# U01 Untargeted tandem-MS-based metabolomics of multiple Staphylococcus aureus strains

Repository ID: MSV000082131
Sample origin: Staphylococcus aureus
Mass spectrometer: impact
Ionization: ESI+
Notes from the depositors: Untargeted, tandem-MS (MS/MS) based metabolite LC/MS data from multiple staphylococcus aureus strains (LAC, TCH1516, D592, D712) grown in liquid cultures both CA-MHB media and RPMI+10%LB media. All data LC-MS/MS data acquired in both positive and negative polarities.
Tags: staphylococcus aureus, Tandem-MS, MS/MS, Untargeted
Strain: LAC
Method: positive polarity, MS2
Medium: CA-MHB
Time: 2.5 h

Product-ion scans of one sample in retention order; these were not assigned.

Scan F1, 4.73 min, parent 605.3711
<pre>
{116.0677, 152}
{167.0800, 174}
{169.1321, 140}
{185.1620, 144}
{217.1318, 999}
{218.1352, 360}
{229.1534, 125}
{245.1271, 342}
{340.1304, 268}
{360.1884, 127}
</pre>

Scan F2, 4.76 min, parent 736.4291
<pre>
{116.0682, 68}
{200.1368, 82}
{213.1219, 999}
{214.1257, 136}
{217.1323, 70}
{229.1526, 113}
{230.1122, 47}
{245.1257, 88}
{360.1904, 49}
{638.3527, 64}
</pre>

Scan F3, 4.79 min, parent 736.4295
<pre>
{116.0690, 70}
{200.1388, 63}
{212.1005, 50}
{213.1217, 999}
{214.1255, 149}
{217.1321, 118}
{229.1540, 89}
{245.1259, 128}
{360.1907, 70}
{638.3489, 77}
</pre>

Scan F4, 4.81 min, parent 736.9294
<pre>
{183.1468, 64}
{200.1344, 58}
{211.1427, 65}
{213.1220, 999}
{214.1236, 101}
{217.1310, 109}
{229.1545, 124}
{230.1116, 54}
{244.1272, 55}
{245.1274, 108}
</pre>

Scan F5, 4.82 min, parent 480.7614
<pre>
{110.0690, 384}
{120.0780, 422}
{136.0733, 860}
{155.0801, 368}
{183.1483, 422}
{217.1317, 999}
{226.1169, 789}
{244.1293, 436}
{245.1247, 582}
{399.1995, 490}
</pre>

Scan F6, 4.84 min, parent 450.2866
<pre>
{110.0690, 999}
{116.0676, 972}
{183.1481, 499}
{211.1411, 408}
{223.1526, 489}
{251.1488, 574}
{279.1419, 459}
{348.2025, 469}
{392.2316, 410}
{433.2909, 492}
</pre>

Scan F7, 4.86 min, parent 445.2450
<pre>
{136.0740, 963}
{137.0792, 155}
{155.0803, 340}
{217.1321, 653}
{229.1534, 999}
{235.1416, 460}
{245.1286, 339}
{286.1757, 311}
{383.2271, 350}
{399.1999, 197}
</pre>

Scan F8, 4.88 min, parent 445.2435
<pre>
{127.0840, 111}
{136.0740, 999}
{155.0793, 338}
{217.1323, 484}
{229.1533, 766}
{235.1433, 291}
{245.1275, 338}
{286.1737, 224}
{383.2301, 209}
{399.2011, 121}
</pre>

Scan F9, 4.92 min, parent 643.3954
<pre>
{147.0736, 273}
{197.1263, 129}
{213.1601, 112}
{217.1315, 280}
{226.1199, 318}
{229.1537, 568}
{244.1283, 999}
{245.1279, 176}
{325.1855, 333}
{438.2680, 151}
</pre>

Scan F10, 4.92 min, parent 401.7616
<pre>
{110.0693, 316}
{166.0596, 356}
{183.1476, 183}
{223.1544, 517}
{229.1517, 389}
{234.1213, 253}
{251.1496, 999}
{261.1293, 163}
{364.2346, 328}
{376.1995, 159}
</pre>

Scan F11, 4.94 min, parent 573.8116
<pre>
{171.1472, 719}
{199.1061, 517}
{227.1022, 620}
{245.1267, 335}
{342.1811, 445}
{344.1810, 718}
{455.2649, 619}
{472.2905, 337}
{474.7429, 999}
{475.2446, 520}
</pre>

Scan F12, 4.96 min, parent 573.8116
<pre>
{171.1471, 999}
{199.1060, 577}
{217.1324, 443}
{227.1012, 691}
{245.1271, 514}
{342.1799, 651}
{344.1801, 736}
{455.2645, 725}
{474.7430, 874}
{475.2433, 489}
</pre>

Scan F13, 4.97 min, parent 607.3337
<pre>
{155.0790, 123}
{183.1475, 165}
{185.1634, 162}
{213.0855, 187}
{213.1586, 153}
{230.1124, 999}
{231.1156, 125}
{245.1281, 161}
{337.2224, 271}
{365.2165, 142}
</pre>

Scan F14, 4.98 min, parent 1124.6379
<pre>
{344.1802, 98}
{455.2635, 106}
{583.3233, 389}
{584.3260, 126}
{781.4609, 533}
{782.4642, 228}
{926.4994, 999}
{927.5024, 491}
{928.5052, 140}
{1124.6379, 925}
</pre>

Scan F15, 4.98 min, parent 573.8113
<pre>
{171.1469, 999}
{199.1066, 652}
{217.1323, 516}
{227.1009, 704}
{245.1256, 549}
{342.1796, 709}
{344.1801, 822}
{455.2654, 802}
{474.7414, 999}
{475.2427, 552}
</pre>

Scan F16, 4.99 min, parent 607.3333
<pre>
{136.0741, 155}
{155.0799, 186}
{183.1478, 257}
{185.1628, 162}
{213.0854, 227}
{217.1331, 286}
{230.1121, 999}
{252.1330, 176}
{337.2206, 304}
{365.2177, 281}
</pre>

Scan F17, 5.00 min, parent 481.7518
<pre>
{120.0783, 999}
{121.0822, 125}
{171.1081, 93}
{199.1069, 321}
{217.1317, 441}
{223.1059, 216}
{227.1008, 660}
{245.1246, 267}
{326.1696, 295}
{471.2175, 172}
</pre>

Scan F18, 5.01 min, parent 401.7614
<pre>
{110.0685, 943}
{166.0552, 834}
{223.1572, 587}
{229.1426, 664}
{229.1578, 662}
{234.1105, 353}
{249.0889, 350}
{249.1084, 368}
{251.1420, 943}
{251.1555, 999}
</pre>

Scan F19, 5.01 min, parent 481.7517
<pre>
{120.0833, 999}
{199.0881, 234}
{199.1201, 238}
{217.1286, 405}
{223.1008, 154}
{227.0996, 557}
{227.1159, 674}
{245.1126, 325}
{326.1731, 252}
{342.1667, 143}
</pre>

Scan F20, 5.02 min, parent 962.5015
<pre>
{217.1318, 278}
{227.1008, 325}
{326.1690, 595}
{383.2267, 278}
{548.2704, 999}
{549.2751, 315}
{740.3976, 322}
{792.3901, 826}
{793.3965, 325}
{962.5046, 729}
</pre>

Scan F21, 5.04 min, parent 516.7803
<pre>
{110.0685, 687}
{116.0687, 720}
{171.0739, 999}
{217.1304, 487}
{219.0782, 812}
{223.1543, 522}
{251.1504, 440}
{279.1409, 589}
{348.2020, 764}
{461.2880, 445}
</pre>

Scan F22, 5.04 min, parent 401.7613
<pre>
{110.0697, 374}
{166.0567, 399}
{183.1492, 187}
{223.1525, 380}
{229.1538, 300}
{234.1252, 258}
{251.1499, 999}
{362.1815, 228}
{364.2332, 255}
{376.1907, 179}
</pre>

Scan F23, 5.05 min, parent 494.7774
<pre>
{116.0682, 300}
{136.0730, 837}
{155.0795, 753}
{171.1455, 322}
{183.1463, 434}
{217.1320, 745}
{229.1552, 999}
{245.1281, 556}
{252.1322, 328}
{365.2170, 334}
</pre>

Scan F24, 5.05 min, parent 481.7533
<pre>
{120.0783, 999}
{183.1477, 294}
{211.1440, 268}
{217.1324, 403}
{223.1531, 271}
{227.0997, 435}
{229.1546, 256}
{245.1266, 298}
{251.1514, 260}
{471.2231, 245}
</pre>

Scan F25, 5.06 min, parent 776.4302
<pre>
{230.1099, 246}
{245.1124, 999}
{246.1142, 131}
{296.1951, 134}
{331.1596, 122}
{455.2654, 126}
{583.3233, 351}
{584.3240, 107}
{707.4059, 102}
{725.4152, 189}
</pre>

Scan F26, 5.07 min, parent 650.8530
<pre>
{173.1265, 352}
{183.1487, 423}
{201.1211, 346}
{211.1436, 270}
{217.1324, 231}
{229.1517, 391}
{230.1114, 999}
{244.1262, 500}
{245.1292, 246}
{337.2224, 368}
</pre>

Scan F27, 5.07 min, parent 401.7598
<pre>
{110.0684, 738}
{166.0594, 302}
{221.1034, 302}
{223.1515, 482}
{229.1547, 511}
{234.1205, 428}
{251.1490, 999}
{261.1338, 313}
{362.1832, 457}
{364.2329, 360}
</pre>

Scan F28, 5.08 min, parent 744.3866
<pre>
{183.1478, 785}
{211.1423, 428}
{212.1016, 605}
{215.1365, 492}
{217.1331, 731}
{227.1039, 482}
{229.1526, 999}
{244.1304, 554}
{245.1218, 774}
{344.1797, 705}
</pre>

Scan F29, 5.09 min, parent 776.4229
<pre>
{197.1110, 150}
{230.1224, 223}
{245.0936, 791}
{245.1291, 999}
{296.1796, 132}
{296.2160, 154}
{583.2753, 275}
{583.3713, 289}
{725.3483, 147}
{725.4843, 153}
</pre>

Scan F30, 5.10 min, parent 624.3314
<pre>
{477.9485, 47}
{477.9776, 47}
{478.0229, 56}
{539.9510, 108}
{540.0359, 120}
{557.9680, 44}
{558.0249, 42}
{558.0645, 49}
{621.9507, 939}
{622.0984, 999}
</pre>

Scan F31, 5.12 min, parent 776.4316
<pre>
{230.1118, 166}
{245.1107, 999}
{296.1944, 145}
{331.1589, 98}
{455.2618, 94}
{583.3221, 301}
{584.3243, 112}
{626.3499, 95}
{707.4036, 104}
{725.4160, 196}
</pre>

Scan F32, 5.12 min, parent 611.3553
<pre>
{169.1310, 157}
{197.1254, 288}
{245.1109, 999}
{246.1143, 128}
{296.1942, 273}
{342.1783, 227}
{395.2634, 153}
{427.2667, 99}
{455.2620, 170}
{583.3202, 236}
</pre>

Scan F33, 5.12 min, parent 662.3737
<pre>
{229.1532, 80}
{245.1107, 999}
{246.1146, 92}
{296.1952, 74}
{298.1741, 145}
{342.1801, 113}
{397.2410, 169}
{455.2605, 94}
{496.3087, 181}
{583.3207, 167}
</pre>

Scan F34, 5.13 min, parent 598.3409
<pre>
{136.0714, 670}
{155.0774, 572}
{217.1312, 660}
{227.0999, 999}
{245.1185, 706}
{329.1760, 628}
{337.2203, 757}
{344.1788, 647}
{365.2146, 716}
{583.3208, 725}
</pre>

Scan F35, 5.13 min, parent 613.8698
<pre>
{120.0787, 123}
{169.1294, 148}
{197.1268, 326}
{245.1105, 999}
{246.1143, 134}
{296.1933, 294}
{342.1792, 236}
{395.2626, 128}
{455.2615, 165}
{583.3185, 204}
</pre>

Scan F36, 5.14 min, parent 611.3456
<pre>
{120.0787, 112}
{169.1311, 193}
{197.1268, 326}
{245.1121, 999}
{246.1149, 108}
{296.1944, 271}
{342.1791, 255}
{395.2657, 109}
{455.2632, 190}
{583.3246, 230}
</pre>

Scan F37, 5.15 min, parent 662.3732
<pre>
{169.1291, 124}
{197.1267, 123}
{229.1521, 258}
{245.1119, 999}
{298.1738, 210}
{342.1767, 164}
{397.2432, 178}
{455.2609, 140}
{496.3106, 163}
{583.3218, 232}
</pre>

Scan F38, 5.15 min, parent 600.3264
<pre>
{136.0741, 611}
{212.1004, 707}
{217.1338, 687}
{229.1521, 523}
{235.1423, 534}
{245.1141, 999}
{263.1361, 790}
{329.1786, 772}
{337.2199, 734}
{365.2213, 561}
</pre>

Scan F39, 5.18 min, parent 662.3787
<pre>
{120.0787, 147}
{169.1301, 215}
{183.1478, 155}
{185.1600, 191}
{229.1542, 598}
{244.1283, 664}
{245.1118, 999}
{298.1710, 200}
{455.2632, 148}
{583.3297, 166}
</pre>

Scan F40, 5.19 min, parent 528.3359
<pre>
{110.0692, 261}
{155.0834, 211}
{169.1317, 198}
{183.1478, 307}
{223.1562, 158}
{229.1522, 999}
{245.1215, 227}
{251.1468, 235}
{476.2954, 147}
{504.2920, 250}
</pre>

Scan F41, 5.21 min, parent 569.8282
<pre>
{120.0786, 223}
{185.1615, 426}
{213.1583, 403}
{217.1328, 314}
{227.1016, 277}
{244.1277, 204}
{245.1132, 999}
{342.1772, 408}
{358.2019, 236}
{455.2621, 457}
</pre>

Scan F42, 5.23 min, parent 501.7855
<pre>
{136.0740, 404}
{155.0798, 249}
{183.1462, 170}
{185.1620, 502}
{213.1579, 292}
{217.1315, 411}
{229.1529, 999}
{245.1263, 297}
{286.1744, 242}
{383.2265, 336}
</pre>

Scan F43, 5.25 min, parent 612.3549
<pre>
{171.1469, 772}
{199.1059, 584}
{199.1415, 999}
{217.1316, 314}
{227.1000, 676}
{245.1245, 382}
{342.1793, 497}
{344.1795, 707}
{455.2622, 468}
{583.3207, 630}
</pre>

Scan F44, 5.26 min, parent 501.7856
<pre>
{136.0733, 372}
{155.0786, 370}
{185.1619, 460}
{213.1589, 258}
{217.1339, 489}
{229.1535, 999}
{230.1571, 195}
{245.1267, 310}
{286.1742, 197}
{383.2262, 180}
</pre>

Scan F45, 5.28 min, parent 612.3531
<pre>
{171.1468, 955}
{199.1059, 526}
{199.1417, 999}
{227.1006, 669}
{229.1162, 304}
{245.1243, 381}
{342.1797, 490}
{344.1797, 742}
{455.2638, 462}
{583.3224, 702}
</pre>

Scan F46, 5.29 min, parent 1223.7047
<pre>
{342.1797, 122}
{455.2633, 120}
{583.3215, 399}
{584.3269, 142}
{752.4700, 215}
{880.5314, 579}
{881.5306, 285}
{926.4988, 870}
{927.5017, 502}
{1223.7043, 999}
</pre>

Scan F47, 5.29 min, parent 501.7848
<pre>
{136.0739, 432}
{183.1482, 231}
{185.1615, 536}
{213.1564, 221}
{217.1297, 455}
{229.1508, 999}
{245.1241, 292}
{286.1736, 234}
{383.2243, 277}
{399.1984, 228}
</pre>

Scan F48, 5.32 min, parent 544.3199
<pre>
{116.0707, 647}
{127.0828, 408}
{155.0767, 579}
{183.1496, 504}
{201.1246, 591}
{217.1342, 452}
{229.1528, 999}
{348.2036, 602}
{454.1938, 494}
{461.2900, 443}
</pre>

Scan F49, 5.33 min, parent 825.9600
<pre>
{199.1071, 222}
{227.1004, 448}
{230.1115, 351}
{296.1949, 226}
{344.1798, 999}
{455.2633, 206}
{583.3219, 497}
{584.3265, 196}
{707.4057, 191}
{725.4167, 332}
</pre>

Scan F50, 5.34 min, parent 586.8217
<pre>
{120.0791, 561}
{171.1525, 423}
{199.1073, 811}
{217.1316, 599}
{245.1236, 999}
{277.1204, 433}
{342.1849, 638}
{455.2660, 637}
{583.3250, 935}
{584.3297, 471}
</pre>

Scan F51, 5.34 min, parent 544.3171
<pre>
{116.0679, 790}
{127.0841, 738}
{155.0793, 575}
{173.1270, 653}
{183.1462, 606}
{211.1058, 819}
{211.1463, 518}
{229.1539, 999}
{348.2022, 526}
{454.1973, 485}
</pre>

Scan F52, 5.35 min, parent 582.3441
<pre>
{147.0745, 253}
{155.0785, 184}
{183.1483, 255}
{211.1422, 224}
{217.1323, 135}
{227.1006, 106}
{229.1537, 109}
{244.1270, 999}
{245.1277, 183}
{310.2105, 156}
</pre>

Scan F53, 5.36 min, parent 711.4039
<pre>
{199.1061, 347}
{227.1010, 597}
{229.1171, 220}
{298.1751, 221}
{344.1795, 999}
{345.1817, 185}
{397.2430, 313}
{455.2642, 166}
{496.3126, 303}
{583.3231, 380}
</pre>

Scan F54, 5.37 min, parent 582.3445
<pre>
{147.0744, 337}
{155.0795, 170}
{183.1472, 293}
{211.1437, 268}
{227.1012, 97}
{229.1535, 201}
{244.1279, 999}
{245.1297, 205}
{263.1370, 102}
{310.2098, 224}
</pre>

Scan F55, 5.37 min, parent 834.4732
<pre>
{197.1268, 194}
{227.1013, 409}
{230.1121, 511}
{296.1950, 221}
{331.1584, 277}
{344.1802, 999}
{583.3233, 415}
{707.4100, 205}
{725.4178, 408}
{726.4231, 201}
</pre>

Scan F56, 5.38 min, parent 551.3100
<pre>
{185.1639, 952}
{197.1259, 815}
{217.1306, 787}
{229.1522, 999}
{230.1124, 694}
{244.1291, 599}
{245.1272, 948}
{342.1803, 775}
{438.1601, 957}
{455.2577, 673}
</pre>

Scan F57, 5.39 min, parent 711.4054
<pre>
{199.1061, 414}
{227.1010, 533}
{229.1174, 208}
{298.1746, 242}
{342.1807, 145}
{344.1800, 999}
{397.2427, 338}
{455.2647, 171}
{496.3121, 292}
{583.3232, 354}
</pre>

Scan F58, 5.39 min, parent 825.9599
<pre>
{227.1016, 371}
{230.1129, 305}
{296.1942, 205}
{344.1801, 999}
{345.1841, 197}
{583.3245, 516}
{584.3242, 185}
{707.4136, 214}
{725.4180, 447}
{726.4245, 175}
</pre>

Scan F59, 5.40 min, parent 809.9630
<pre>
{200.1376, 77}
{228.1321, 39}
{229.1532, 49}
{263.1374, 423}
{264.1406, 69}
{308.1988, 52}
{360.1902, 999}
{361.1935, 250}
{409.2412, 46}
{638.3553, 85}
</pre>

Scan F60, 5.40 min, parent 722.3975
<pre>
{171.1121, 209}
{199.1066, 327}
{227.1016, 563}
{296.1975, 224}
{298.1739, 494}
{344.1790, 999}
{345.1853, 208}
{397.2422, 429}
{496.3102, 343}
{583.3294, 303}
</pre>

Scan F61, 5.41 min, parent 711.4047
<pre>
{199.1053, 464}
{227.1010, 688}
{229.1161, 281}
{298.1756, 336}
{342.1783, 219}
{344.1793, 999}
{397.2433, 418}
{455.2634, 225}
{496.3093, 343}
{583.3218, 409}
</pre>

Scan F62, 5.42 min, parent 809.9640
<pre>
{200.1382, 65}
{228.1346, 39}
{244.1269, 37}
{263.1364, 399}
{264.1400, 58}
{308.1966, 37}
{360.1897, 999}
{361.1937, 202}
{409.2434, 39}
{638.3511, 58}
</pre>

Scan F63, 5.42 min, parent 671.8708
<pre>
{169.1330, 441}
{197.1269, 999}
{199.1038, 297}
{227.1002, 539}
{229.1154, 201}
{296.1940, 887}
{342.1797, 209}
{344.1783, 765}
{395.2628, 205}
{583.3192, 415}
</pre>

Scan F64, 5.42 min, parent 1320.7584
<pre>
{197.1250, 187}
{296.1953, 314}
{395.2590, 205}
{455.2613, 199}
{583.3257, 483}
{849.5350, 195}
{926.4178, 336}
{926.5018, 999}
{927.5043, 592}
{977.5817, 291}
</pre>

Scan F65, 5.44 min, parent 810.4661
<pre>
{195.1093, 45}
{200.1369, 71}
{244.1266, 75}
{263.1367, 390}
{264.1392, 68}
{308.1947, 62}
{360.1894, 999}
{361.1924, 218}
{537.3002, 48}
{638.3516, 98}
</pre>

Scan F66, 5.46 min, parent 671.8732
<pre>
{169.1334, 697}
{183.1487, 326}
{197.1273, 999}
{199.1090, 249}
{227.1028, 256}
{229.1520, 428}
{296.1991, 695}
{344.1783, 925}
{455.2619, 219}
{583.3319, 219}
</pre>

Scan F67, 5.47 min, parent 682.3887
<pre>
{197.1252, 323}
{226.1244, 273}
{229.1539, 187}
{230.1092, 235}
{263.1395, 690}
{340.1599, 388}
{360.1949, 999}
{361.1906, 218}
{453.2582, 270}
{638.3462, 197}
</pre>

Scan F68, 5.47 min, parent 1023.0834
<pre>
{263.1397, 191}
{264.1432, 31}
{340.1603, 39}
{360.1913, 999}
{361.1941, 212}
{453.2472, 52}
{459.2593, 47}
{635.3494, 36}
{653.3655, 121}
{654.3690, 52}
</pre>

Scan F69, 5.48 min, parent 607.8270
<pre>
{155.0833, 473}
{183.1481, 455}
{213.0884, 564}
{217.1363, 544}
{229.1557, 639}
{245.1265, 486}
{252.1317, 370}
{337.2240, 689}
{344.1833, 999}
{365.2220, 542}
</pre>

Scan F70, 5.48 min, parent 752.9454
<pre>
{183.1450, 92}
{211.1437, 99}
{229.1533, 266}
{230.1075, 73}
{263.1388, 375}
{360.1900, 999}
{361.1933, 205}
{383.2241, 93}
{638.3524, 76}
{751.4335, 83}
</pre>

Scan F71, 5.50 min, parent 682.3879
<pre>
{183.1451, 135}
{197.1274, 221}
{226.1137, 170}
{229.1532, 147}
{263.1374, 487}
{296.1950, 138}
{340.1580, 181}
{360.1898, 999}
{361.1943, 256}
{453.2414, 314}
</pre>

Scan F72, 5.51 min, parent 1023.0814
<pre>
{226.1151, 30}
{263.1398, 189}
{340.1601, 30}
{360.1903, 999}
{361.1956, 190}
{453.2430, 45}
{635.3496, 37}
{638.3510, 33}
{653.3593, 74}
{654.3641, 31}
</pre>

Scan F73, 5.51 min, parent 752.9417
<pre>
{136.0740, 86}
{183.1481, 106}
{211.1426, 121}
{229.1566, 218}
{263.1382, 435}
{264.1388, 183}
{360.1908, 999}
{361.1990, 161}
{622.0364, 93}
{750.8642, 90}
</pre>

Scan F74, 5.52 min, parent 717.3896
<pre>
{169.1317, 350}
{245.1120, 999}
{246.1157, 187}
{310.1375, 275}
{342.1812, 215}
{381.2113, 302}
{409.2052, 575}
{455.2631, 218}
{508.2731, 331}
{583.3208, 480}
</pre>

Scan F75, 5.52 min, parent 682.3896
<pre>
{169.1315, 253}
{197.1320, 268}
{226.1237, 218}
{229.1557, 168}
{230.1176, 156}
{263.1367, 650}
{340.1600, 206}
{360.1877, 999}
{361.2022, 242}
{453.2433, 438}
</pre>

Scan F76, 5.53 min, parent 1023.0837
<pre>
{263.1363, 157}
{340.1613, 40}
{360.1896, 999}
{361.1930, 230}
{453.2446, 50}
{459.2626, 39}
{635.3429, 34}
{638.3522, 31}
{653.3600, 117}
{654.3635, 60}
</pre>

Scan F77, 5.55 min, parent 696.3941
<pre>
{200.1373, 641}
{217.1320, 147}
{228.1323, 160}
{229.1546, 144}
{245.1130, 999}
{246.1163, 146}
{342.1785, 261}
{455.2647, 187}
{583.3231, 503}
{638.3558, 161}
</pre>

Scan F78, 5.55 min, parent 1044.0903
<pre>
{245.1115, 999}
{246.1155, 126}
{342.1801, 63}
{355.1587, 67}
{455.2641, 84}
{583.3228, 311}
{584.3238, 117}
{827.4302, 394}
{828.4345, 213}
{1032.6161, 74}
</pre>

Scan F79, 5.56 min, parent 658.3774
<pre>
{120.0785, 136}
{169.1314, 149}
{211.1434, 142}
{245.1118, 999}
{246.1166, 111}
{342.1771, 403}
{344.1800, 148}
{427.2707, 195}
{455.2602, 223}
{583.3194, 348}
</pre>

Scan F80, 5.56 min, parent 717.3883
<pre>
{169.1306, 298}
{183.1466, 169}
{229.1520, 523}
{245.1131, 999}
{342.1804, 204}
{409.2058, 265}
{455.2618, 295}
{508.2696, 307}
{583.3185, 545}
{584.3269, 220}
</pre>

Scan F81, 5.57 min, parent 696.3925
<pre>
{200.1376, 489}
{217.1321, 114}
{228.1313, 93}
{245.1118, 999}
{246.1157, 105}
{342.1790, 192}
{455.2649, 158}
{583.3228, 314}
{584.3237, 120}
{638.3508, 148}
</pre>

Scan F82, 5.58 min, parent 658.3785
<pre>
{120.0775, 140}
{195.1111, 113}
{211.1422, 135}
{217.1342, 186}
{245.1133, 999}
{342.1798, 280}
{427.2679, 187}
{455.2638, 266}
{583.3214, 346}
{584.3224, 108}
</pre>

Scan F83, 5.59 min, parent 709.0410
<pre>
{155.1160, 205}
{183.1132, 118}
{183.1477, 187}
{200.1366, 999}
{211.1412, 123}
{245.1114, 252}
{632.9961, 437}
{633.3298, 305}
{633.6668, 260}
{634.0004, 133}
</pre>

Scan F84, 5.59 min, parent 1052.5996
<pre>
{245.1114, 999}
{246.1160, 116}
{455.2650, 77}
{583.3224, 270}
{584.3234, 109}
{827.4294, 381}
{828.4360, 219}
{941.0144, 197}
{941.5110, 170}
{942.0127, 82}
</pre>

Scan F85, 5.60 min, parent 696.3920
<pre>
{200.1384, 526}
{217.1320, 110}
{228.1337, 146}
{245.1124, 999}
{246.1148, 131}
{342.1793, 269}
{455.2639, 219}
{583.3231, 324}
{584.3258, 109}
{638.3552, 173}
</pre>

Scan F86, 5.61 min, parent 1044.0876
<pre>
{245.1116, 999}
{246.1149, 127}
{342.1804, 70}
{355.1611, 62}
{455.2641, 94}
{583.3231, 330}
{584.3275, 112}
{827.4313, 382}
{828.4326, 197}
{1032.6101, 73}
</pre>

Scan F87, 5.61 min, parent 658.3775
<pre>
{120.0784, 155}
{211.1398, 171}
{217.1321, 135}
{245.1131, 999}
{246.1136, 187}
{342.1817, 277}
{455.2652, 237}
{555.3300, 145}
{583.3235, 432}
{584.3227, 177}
</pre>

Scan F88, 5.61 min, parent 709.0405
<pre>
{155.1162, 242}
{183.1468, 246}
{200.1378, 999}
{211.1449, 147}
{229.1524, 226}
{245.1120, 405}
{632.9963, 367}
{633.3306, 465}
{633.9985, 117}
{638.3501, 130}
</pre>

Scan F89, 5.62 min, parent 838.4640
<pre>
{245.1117, 999}
{246.1147, 140}
{340.1611, 138}
{453.2441, 184}
{455.2639, 123}
{583.3229, 363}
{584.3256, 136}
{653.3598, 159}
{821.4200, 286}
{827.4277, 115}
</pre>

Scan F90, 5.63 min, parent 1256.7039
<pre>
{245.1121, 777}
{455.2657, 164}
{583.3245, 567}
{584.3239, 193}
{635.3507, 131}
{653.3602, 470}
{827.4306, 999}
{828.4329, 493}
{829.4340, 133}
{1032.6136, 143}
</pre>

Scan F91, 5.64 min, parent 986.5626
<pre>
{245.1125, 999}
{246.1161, 63}
{342.1803, 84}
{355.1609, 72}
{455.2671, 84}
{583.3245, 272}
{584.3260, 97}
{751.4287, 59}
{827.4276, 200}
{828.4366, 77}
</pre>

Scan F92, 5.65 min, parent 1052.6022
<pre>
{245.1118, 999}
{246.1157, 109}
{373.1721, 71}
{583.3221, 294}
{584.3271, 115}
{827.4316, 327}
{828.4320, 153}
{941.0175, 176}
{941.5113, 131}
{942.0165, 69}
</pre>

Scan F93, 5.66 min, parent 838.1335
<pre>
{245.1120, 999}
{340.1594, 126}
{342.1795, 131}
{453.2425, 145}
{455.2626, 120}
{583.3226, 336}
{638.3484, 115}
{653.3581, 153}
{821.4174, 217}
{827.4268, 121}
</pre>

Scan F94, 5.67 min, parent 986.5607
<pre>
{245.1128, 999}
{246.1166, 128}
{342.1798, 88}
{355.1647, 89}
{455.2698, 111}
{472.3001, 90}
{583.3312, 258}
{584.3297, 113}
{827.4307, 199}
{828.4357, 111}
</pre>

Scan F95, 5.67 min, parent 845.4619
<pre>
{226.1196, 108}
{245.1116, 940}
{246.1131, 109}
{340.1596, 165}
{342.1793, 141}
{453.2444, 220}
{455.2630, 114}
{583.3257, 315}
{584.3246, 110}
{843.4045, 999}
</pre>

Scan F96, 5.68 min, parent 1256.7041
<pre>
{245.1106, 935}
{373.1677, 145}
{455.2604, 148}
{583.3229, 605}
{584.3278, 191}
{653.3606, 387}
{654.3633, 169}
{827.4281, 999}
{828.4332, 439}
{829.4329, 144}
</pre>

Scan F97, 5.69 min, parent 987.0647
<pre>
{245.1137, 999}
{246.1216, 119}
{342.1839, 101}
{355.1562, 92}
{455.2642, 118}
{583.3206, 233}
{584.3345, 102}
{827.4209, 167}
{827.4460, 175}
{984.4958, 90}
</pre>

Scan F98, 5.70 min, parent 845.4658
<pre>
{226.1176, 115}
{229.1511, 161}
{245.1120, 760}
{340.1613, 129}
{453.2461, 117}
{455.2637, 144}
{583.3235, 320}
{638.3496, 104}
{653.3597, 124}
{843.4020, 999}
</pre>

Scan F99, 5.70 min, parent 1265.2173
<pre>
{226.1192, 153}
{245.1112, 808}
{583.3235, 515}
{584.3286, 151}
{635.3513, 202}
{653.3605, 517}
{654.3549, 172}
{827.4280, 999}
{828.4295, 387}
{829.4379, 153}
</pre>

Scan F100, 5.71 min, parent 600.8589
<pre>
{110.0701, 267}
{120.0793, 182}
{127.0855, 300}
{155.0791, 174}
{183.1481, 303}
{217.1319, 213}
{223.1494, 173}
{229.1535, 999}
{230.1591, 249}
{279.1400, 165}
</pre>
